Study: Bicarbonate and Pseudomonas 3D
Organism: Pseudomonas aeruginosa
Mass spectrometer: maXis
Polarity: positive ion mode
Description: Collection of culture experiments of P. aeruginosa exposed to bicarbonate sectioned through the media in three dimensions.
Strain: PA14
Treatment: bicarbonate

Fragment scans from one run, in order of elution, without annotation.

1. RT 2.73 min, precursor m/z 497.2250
108.110 = 18 | 136.073 = 100 | 137.088 = 14 | 155.081 = 15 | 171.079 = 15 | 183.078 = 14 | 227.059 = 15 | 228.142 = 14 | 231.097 = 19 | 238.121 = 14 | 239.085 = 15 | 250.161 = 18 | 268.143 = 16 | 272.169 = 14 | 284.138 = 14 | 299.984 = 14 | 389.231 = 15 | 392.119 = 18

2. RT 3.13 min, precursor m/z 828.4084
224.018 = 19 | 242.150 = 24 | 258.102 = 19 | 259.218 = 13 | 314.153 = 13 | 341.202 = 14 | 440.212 = 14 | 444.070 = 15 | 471.173 = 19 | 479.052 = 14 | 488.199 = 100 | 566.752 = 15 | 587.274 = 15 | 681.363 = 16 | 698.162 = 15 | 734.706 = 13 | 825.976 = 17 | 828.418 = 29

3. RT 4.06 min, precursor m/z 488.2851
50.024 = 34 | 86.097 = 37 | 95.048 = 23 | 130.067 = 38 | 132.079 = 20 | 141.102 = 39 | 159.092 = 61 | 160.099 = 21 | 170.059 = 20 | 187.084 = 53 | 188.099 = 25 | 227.155 = 36 | 227.183 = 23 | 255.150 = 41 | 272.175 = 100 | 274.180 = 24 | 300.169 = 37 | 348.122 = 20

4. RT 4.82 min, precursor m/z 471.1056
84.955 = 7 | 128.984 = 8 | 147.080 = 7 | 180.118 = 9 | 195.107 = 9 | 199.106 = 6 | 207.056 = 11 | 213.090 = 9 | 246.069 = 9 | 247.048 = 100 | 248.049 = 13 | 255.112 = 7 | 265.060 = 7 | 310.066 = 7 | 313.206 = 7 | 359.237 = 7 | 408.926 = 6 | 413.185 = 6

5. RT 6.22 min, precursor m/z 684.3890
119.083 = 3 | 130.056 = 2 | 156.827 = 3 | 185.082 = 2 | 270.185 = 100 | 271.187 = 23 | 271.226 = 4 | 272.201 = 62 | 273.206 = 6 | 274.205 = 5 | 367.290 = 2 | 375.276 = 3 | 437.192 = 23 | 438.197 = 5 | 440.872 = 2 | 573.088 = 3 | 626.314 = 3 | 639.049 = 3

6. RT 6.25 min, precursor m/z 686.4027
119.085 = 10 | 149.134 = 9 | 187.200 = 10 | 254.145 = 9 | 270.183 = 66 | 270.227 = 10 | 271.189 = 20 | 272.155 = 9 | 272.200 = 100 | 273.205 = 35 | 335.211 = 9 | 345.012 = 9 | 353.087 = 10 | 437.193 = 37 | 507.888 = 15 | 589.131 = 13 | 683.311 = 14 | 684.548 = 10

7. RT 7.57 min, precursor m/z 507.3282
108.089 = 11 | 109.096 = 13 | 125.134 = 12 | 135.117 = 15 | 136.123 = 11 | 153.128 = 26 | 156.081 = 11 | 164.916 = 12 | 171.138 = 25 | 195.143 = 11 | 226.099 = 11 | 229.098 = 11 | 231.097 = 22 | 260.708 = 12 | 301.140 = 19 | 336.144 = 14 | 341.265 = 12 | 507.330 = 100

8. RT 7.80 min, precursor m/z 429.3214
92.018 = 19 | 101.069 = 16 | 114.055 = 19 | 153.063 = 12 | 158.967 = 15 | 173.082 = 18 | 179.181 = 12 | 205.145 = 16 | 229.128 = 13 | 233.011 = 12 | 236.006 = 14 | 268.143 = 15 | 301.111 = 17 | 324.326 = 77 | 325.332 = 52 | 393.340 = 19 | 427.251 = 16 | 429.317 = 100

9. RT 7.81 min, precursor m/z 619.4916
77.005 = 8 | 109.058 = 8 | 150.831 = 9 | 291.181 = 9 | 292.230 = 7 | 311.250 = 8 | 321.202 = 10 | 321.239 = 100 | 321.304 = 8 | 322.245 = 23 | 323.137 = 9 | 339.662 = 7 | 345.243 = 14 | 366.300 = 10 | 421.235 = 8 | 514.197 = 8 | 531.184 = 8 | 545.848 = 8

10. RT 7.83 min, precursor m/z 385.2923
92.051 = 10 | 95.085 = 12 | 97.061 = 8 | 105.066 = 8 | 181.048 = 9 | 181.126 = 8 | 184.140 = 9 | 215.070 = 8 | 231.109 = 8 | 237.150 = 8 | 251.134 = 8 | 322.309 = 7 | 324.321 = 8 | 325.321 = 10 | 339.263 = 8 | 365.323 = 7 | 383.445 = 8 | 385.292 = 100

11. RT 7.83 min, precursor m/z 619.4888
95.087 = 15 | 106.086 = 17 | 126.141 = 21 | 178.123 = 13 | 227.075 = 17 | 266.219 = 16 | 295.153 = 14 | 306.259 = 13 | 311.250 = 14 | 315.225 = 16 | 319.225 = 13 | 321.239 = 100 | 322.244 = 41 | 333.267 = 13 | 341.262 = 16 | 343.229 = 20 | 350.317 = 14 | 379.218 = 14

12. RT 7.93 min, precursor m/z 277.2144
88.061 = 14 | 93.034 = 14 | 103.055 = 12 | 117.077 = 14 | 120.085 = 13 | 121.028 = 27 | 133.100 = 12 | 139.073 = 13 | 144.080 = 11 | 149.024 = 100 | 150.026 = 12 | 175.061 = 11 | 176.065 = 12 | 177.124 = 12 | 184.923 = 12 | 189.084 = 12 | 216.106 = 11 | 272.079 = 11

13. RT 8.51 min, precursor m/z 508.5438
124.094 = 12 | 179.125 = 10 | 210.091 = 11 | 237.116 = 10 | 238.136 = 11 | 243.091 = 10 | 253.110 = 10 | 284.293 = 11 | 285.155 = 9 | 329.143 = 10 | 333.213 = 10 | 347.177 = 10 | 369.346 = 11 | 423.336 = 12 | 452.344 = 12 | 457.287 = 12 | 466.394 = 10 | 508.547 = 100

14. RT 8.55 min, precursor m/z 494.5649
140.067 = 10 | 184.075 = 11 | 194.122 = 9 | 227.156 = 11 | 241.081 = 10 | 254.852 = 11 | 273.219 = 11 | 286.304 = 11 | 291.242 = 9 | 293.080 = 12 | 298.272 = 10 | 310.059 = 10 | 336.366 = 11 | 347.247 = 13 | 386.831 = 11 | 413.319 = 17 | 420.287 = 9 | 494.565 = 100

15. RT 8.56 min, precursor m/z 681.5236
81.914 = 16 | 102.071 = 15 | 112.045 = 14 | 129.101 = 16 | 199.151 = 14 | 305.245 = 24 | 327.738 = 17 | 343.260 = 14 | 349.271 = 41 | 349.313 = 15 | 350.271 = 24 | 351.248 = 85 | 352.260 = 19 | 353.265 = 100 | 365.232 = 15 | 366.240 = 16 | 394.188 = 14 | 443.359 = 14

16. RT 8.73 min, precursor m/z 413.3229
81.070 = 22 | 130.163 = 16 | 136.021 = 20 | 139.108 = 14 | 142.949 = 13 | 182.165 = 15 | 193.196 = 15 | 233.898 = 14 | 282.081 = 17 | 289.247 = 15 | 341.265 = 15 | 365.243 = 15 | 367.305 = 13 | 369.346 = 15 | 371.186 = 17 | 380.325 = 15 | 411.461 = 17 | 413.324 = 100

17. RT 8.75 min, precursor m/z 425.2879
105.070 = 13 | 121.096 = 15 | 125.099 = 16 | 127.070 = 13 | 171.876 = 14 | 221.242 = 12 | 222.144 = 13 | 225.135 = 13 | 257.088 = 12 | 265.208 = 12 | 268.120 = 12 | 286.963 = 14 | 324.325 = 27 | 325.326 = 13 | 326.307 = 19 | 327.252 = 15 | 353.259 = 13 | 425.285 = 100

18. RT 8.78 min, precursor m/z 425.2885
96.086 = 15 | 109.098 = 17 | 113.076 = 18 | 125.081 = 15 | 135.117 = 16 | 163.112 = 21 | 165.087 = 14 | 177.127 = 14 | 177.172 = 13 | 214.104 = 13 | 217.192 = 13 | 249.226 = 18 | 299.293 = 13 | 324.325 = 31 | 325.325 = 15 | 326.298 = 17 | 331.082 = 17 | 425.284 = 100

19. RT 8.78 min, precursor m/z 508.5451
102.089 = 5 | 105.073 = 8 | 151.119 = 7 | 164.932 = 6 | 184.890 = 5 | 211.049 = 6 | 249.125 = 6 | 256.259 = 6 | 270.312 = 6 | 284.298 = 9 | 310.108 = 8 | 317.038 = 6 | 421.298 = 7 | 451.313 = 6 | 457.312 = 6 | 461.304 = 5 | 463.330 = 6 | 508.542 = 100

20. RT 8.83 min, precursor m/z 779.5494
177.111 = 13 | 184.073 = 26 | 185.080 = 15 | 186.071 = 12 | 242.209 = 11 | 334.287 = 11 | 389.292 = 12 | 399.282 = 12 | 407.345 = 13 | 451.317 = 12 | 491.149 = 13 | 495.568 = 12 | 560.528 = 15 | 591.537 = 12 | 732.101 = 12 | 737.225 = 12 | 776.594 = 11 | 779.542 = 100

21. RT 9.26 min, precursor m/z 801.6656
86.095 = 9 | 184.072 = 100 | 185.074 = 13 | 239.177 = 9 | 264.268 = 34 | 265.271 = 18 | 405.302 = 9 | 413.290 = 9 | 446.007 = 9 | 486.169 = 10 | 545.243 = 12 | 560.491 = 12 | 602.584 = 15 | 620.579 = 10 | 621.608 = 11 | 661.628 = 14 | 782.647 = 12 | 783.677 = 9

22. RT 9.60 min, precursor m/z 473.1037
99.045 = 16 | 109.113 = 16 | 116.052 = 35 | 128.145 = 25 | 132.088 = 16 | 136.121 = 15 | 139.078 = 14 | 155.022 = 15 | 172.114 = 96 | 274.077 = 14 | 277.000 = 14 | 280.232 = 15 | 286.034 = 19 | 288.037 = 16 | 301.140 = 21 | 471.105 = 100 | 471.333 = 34 | 473.102 = 94

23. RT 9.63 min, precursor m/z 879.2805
99.039 = 5 | 128.143 = 6 | 133.084 = 6 | 288.027 = 5 | 375.284 = 5 | 433.135 = 6 | 471.105 = 100 | 472.107 = 18 | 473.105 = 72 | 474.104 = 14 | 475.100 = 12 | 506.488 = 6 | 520.537 = 6 | 563.266 = 6 | 615.048 = 6 | 725.560 = 6 | 780.580 = 5 | 876.673 = 9

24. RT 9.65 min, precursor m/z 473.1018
107.089 = 13 | 116.052 = 100 | 116.079 = 14 | 117.055 = 14 | 124.892 = 15 | 135.075 = 15 | 137.090 = 12 | 172.115 = 68 | 174.114 = 26 | 174.143 = 12 | 184.075 = 15 | 263.241 = 13 | 311.987 = 13 | 321.090 = 13 | 357.243 = 13 | 457.257 = 15 | 471.102 = 34 | 471.356 = 14

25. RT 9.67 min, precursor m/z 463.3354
101.067 = 48 | 102.056 = 67 | 105.070 = 42 | 124.087 = 100 | 136.929 = 45 | 137.097 = 44 | 137.129 = 45 | 143.141 = 44 | 179.138 = 42 | 181.155 = 42 | 209.021 = 45 | 217.160 = 45 | 231.067 = 57 | 344.250 = 42 | 351.255 = 45 | 415.351 = 74 | 417.338 = 71 | 419.232 = 52

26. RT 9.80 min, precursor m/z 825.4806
87.046 = 11 | 184.073 = 33 | 264.267 = 11 | 293.009 = 11 | 305.979 = 100 | 306.027 = 12 | 307.984 = 12 | 325.113 = 11 | 441.356 = 12 | 471.189 = 10 | 471.387 = 11 | 628.605 = 23 | 629.608 = 13 | 725.541 = 13 | 808.662 = 11 | 822.636 = 10 | 823.651 = 11 | 825.484 = 24

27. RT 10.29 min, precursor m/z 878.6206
145.058 = 24 | 252.280 = 19 | 264.270 = 70 | 265.264 = 19 | 282.273 = 25 | 387.281 = 19 | 471.102 = 21 | 472.121 = 19 | 506.487 = 21 | 508.498 = 19 | 518.493 = 67 | 519.497 = 47 | 536.505 = 100 | 537.499 = 76 | 538.498 = 19 | 698.557 = 52 | 860.620 = 23 | 875.584 = 44

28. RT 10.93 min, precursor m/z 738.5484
87.014 = 4 | 164.007 = 5 | 165.111 = 4 | 184.075 = 31 | 185.079 = 7 | 227.204 = 4 | 241.094 = 4 | 264.258 = 4 | 267.278 = 4 | 388.193 = 4 | 436.247 = 4 | 601.506 = 5 | 604.519 = 4 | 701.292 = 4 | 734.572 = 4 | 735.381 = 4 | 736.569 = 5 | 738.549 = 100

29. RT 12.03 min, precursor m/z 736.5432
106.061 = 15 | 111.115 = 13 | 123.082 = 18 | 184.073 = 100 | 185.075 = 30 | 186.074 = 13 | 215.147 = 14 | 237.110 = 14 | 277.106 = 15 | 365.221 = 15 | 383.064 = 15 | 591.524 = 13 | 592.528 = 15 | 595.502 = 13 | 599.494 = 14 | 617.515 = 19 | 618.511 = 13 | 734.572 = 18

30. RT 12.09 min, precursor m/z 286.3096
124.089 = 14 | 131.103 = 16 | 132.056 = 15 | 136.084 = 13 | 146.061 = 27 | 170.056 = 13 | 174.054 = 23 | 175.063 = 65 | 176.073 = 20 | 184.083 = 13 | 186.053 = 100 | 187.061 = 35 | 188.072 = 60 | 198.125 = 13 | 200.068 = 20 | 202.082 = 14 | 207.171 = 14 | 240.232 = 22

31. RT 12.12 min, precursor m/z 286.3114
93.072 = 14 | 100.074 = 12 | 100.122 = 12 | 124.084 = 12 | 130.065 = 12 | 146.059 = 43 | 147.066 = 17 | 148.114 = 12 | 161.049 = 14 | 173.108 = 12 | 175.062 = 81 | 186.055 = 100 | 187.055 = 19 | 188.072 = 40 | 200.072 = 13 | 210.106 = 14 | 240.239 = 11 | 251.191 = 11

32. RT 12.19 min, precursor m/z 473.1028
116.054 = 100 | 125.068 = 33 | 172.118 = 81 | 203.066 = 36 | 233.047 = 27 | 255.049 = 23 | 272.988 = 28 | 286.035 = 29 | 287.155 = 26 | 313.097 = 23 | 389.298 = 30 | 425.322 = 23 | 432.353 = 24 | 471.102 = 74 | 471.372 = 32 | 471.407 = 65 | 471.437 = 27 | 473.103 = 54

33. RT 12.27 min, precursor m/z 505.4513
101.071 = 92 | 121.096 = 68 | 135.114 = 66 | 139.078 = 77 | 151.077 = 80 | 164.152 = 71 | 233.111 = 67 | 233.135 = 77 | 233.245 = 76 | 240.276 = 100 | 256.270 = 87 | 262.226 = 66 | 282.312 = 86 | 349.277 = 84 | 413.392 = 68 | 457.453 = 71 | 459.304 = 73 | 503.283 = 73

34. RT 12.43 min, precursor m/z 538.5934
83.084 = 20 | 101.066 = 21 | 114.076 = 26 | 145.096 = 19 | 153.108 = 33 | 158.970 = 18 | 184.070 = 18 | 252.272 = 26 | 264.265 = 35 | 282.278 = 21 | 282.314 = 29 | 286.345 = 18 | 309.090 = 18 | 469.379 = 18 | 492.544 = 34 | 536.586 = 26 | 536.610 = 33 | 538.591 = 100

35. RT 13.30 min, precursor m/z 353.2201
102.045 = 11 | 111.913 = 12 | 117.962 = 12 | 124.086 = 23 | 148.087 = 100 | 165.136 = 12 | 172.086 = 12 | 173.075 = 14 | 184.077 = 23 | 189.112 = 19 | 213.116 = 18 | 230.141 = 77 | 231.140 = 30 | 242.110 = 12 | 254.137 = 17 | 257.031 = 11 | 270.139 = 11 | 321.083 = 11

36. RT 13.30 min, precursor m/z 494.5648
85.097 = 13 | 95.085 = 13 | 121.094 = 11 | 127.146 = 13 | 159.966 = 12 | 164.932 = 14 | 200.008 = 15 | 210.908 = 13 | 211.084 = 11 | 244.911 = 12 | 248.026 = 12 | 270.315 = 12 | 320.851 = 11 | 328.837 = 15 | 335.186 = 15 | 377.061 = 11 | 388.154 = 12 | 494.566 = 100

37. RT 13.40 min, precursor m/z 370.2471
83.057 = 7 | 101.956 = 8 | 107.065 = 8 | 124.086 = 100 | 125.091 = 15 | 133.109 = 8 | 147.018 = 7 | 148.952 = 7 | 164.078 = 8 | 189.116 = 10 | 206.135 = 7 | 211.882 = 7 | 218.768 = 8 | 228.052 = 7 | 259.846 = 7 | 264.836 = 8 | 266.145 = 8 | 268.260 = 8

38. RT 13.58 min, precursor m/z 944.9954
136.955 = 81 | 141.004 = 78 | 248.994 = 73 | 264.869 = 66 | 265.882 = 80 | 289.031 = 61 | 289.931 = 64 | 384.438 = 88 | 452.407 = 69 | 716.672 = 100 | 728.304 = 67 | 764.810 = 59 | 769.385 = 66 | 776.276 = 61 | 811.649 = 65 | 821.921 = 80 | 882.717 = 81 | 944.983 = 77
